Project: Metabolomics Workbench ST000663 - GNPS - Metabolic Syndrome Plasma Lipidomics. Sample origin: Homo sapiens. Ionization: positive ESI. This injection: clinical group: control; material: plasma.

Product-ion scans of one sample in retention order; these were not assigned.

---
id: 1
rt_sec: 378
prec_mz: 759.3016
mz_values: [184.073, 185.076, 125.000, 86.098, 756.126, 757.128]
intensity_values: [999, 74, 71, 36, 32, 21]

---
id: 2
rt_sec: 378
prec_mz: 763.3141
mz_values: [184.072, 185.076, 186.078, 758.563, 759.583, 187.081, 760.565, 86.101, 577.508, 188.080]
intensity_values: [999, 409, 398, 117, 96, 92, 84, 58, 53, 36]

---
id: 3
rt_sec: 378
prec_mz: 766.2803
mz_values: [624.504, 625.509, 580.530, 758.558, 623.503, 184.073, 581.536, 732.560]
intensity_values: [999, 234, 183, 116, 85, 73, 36, 24]

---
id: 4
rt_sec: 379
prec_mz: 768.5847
mz_values: [759.565, 579.532, 760.572, 768.579, 758.565, 184.073, 761.577, 185.077, 751.540]
intensity_values: [999, 872, 626, 547, 525, 391, 117, 46, 44]

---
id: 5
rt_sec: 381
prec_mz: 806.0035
mz_values: [785.584, 784.582, 184.073, 786.587, 185.076, 758.563, 759.579]
intensity_values: [999, 982, 565, 52, 36, 23, 20]

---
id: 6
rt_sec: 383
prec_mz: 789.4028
mz_values: [184.073, 786.590, 758.569, 784.581, 785.578, 185.073, 186.076, 759.578, 769.563, 787.617]
intensity_values: [999, 777, 488, 442, 436, 334, 246, 151, 142, 123]

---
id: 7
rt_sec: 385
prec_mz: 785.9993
mz_values: [184.073, 185.075, 783.063, 125.000, 184.962, 86.098, 184.850, 602.519, 497.341]
intensity_values: [999, 351, 148, 106, 57, 44, 25, 22, 22]

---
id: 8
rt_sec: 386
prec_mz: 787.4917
mz_values: [184.073, 784.579, 185.076, 772.580, 186.077, 785.589, 125.000, 86.098]
intensity_values: [999, 342, 315, 310, 199, 60, 40, 23]

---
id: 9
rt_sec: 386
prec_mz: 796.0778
mz_values: [784.583, 184.072, 785.587, 786.593, 790.571, 623.495, 747.482, 789.619, 787.597, 788.593]
intensity_values: [999, 774, 463, 222, 193, 108, 99, 80, 78, 70]

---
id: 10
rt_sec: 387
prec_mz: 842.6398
mz_values: [784.579, 184.073]
intensity_values: [999, 163]

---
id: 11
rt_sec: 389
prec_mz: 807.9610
mz_values: [184.073, 748.494, 624.500, 786.589, 784.583, 785.585, 789.622, 125.000]
intensity_values: [999, 60, 57, 43, 42, 41, 39, 20]

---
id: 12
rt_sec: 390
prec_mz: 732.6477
mz_values: [184.073, 185.076, 714.597, 125.000]
intensity_values: [999, 179, 42, 29]
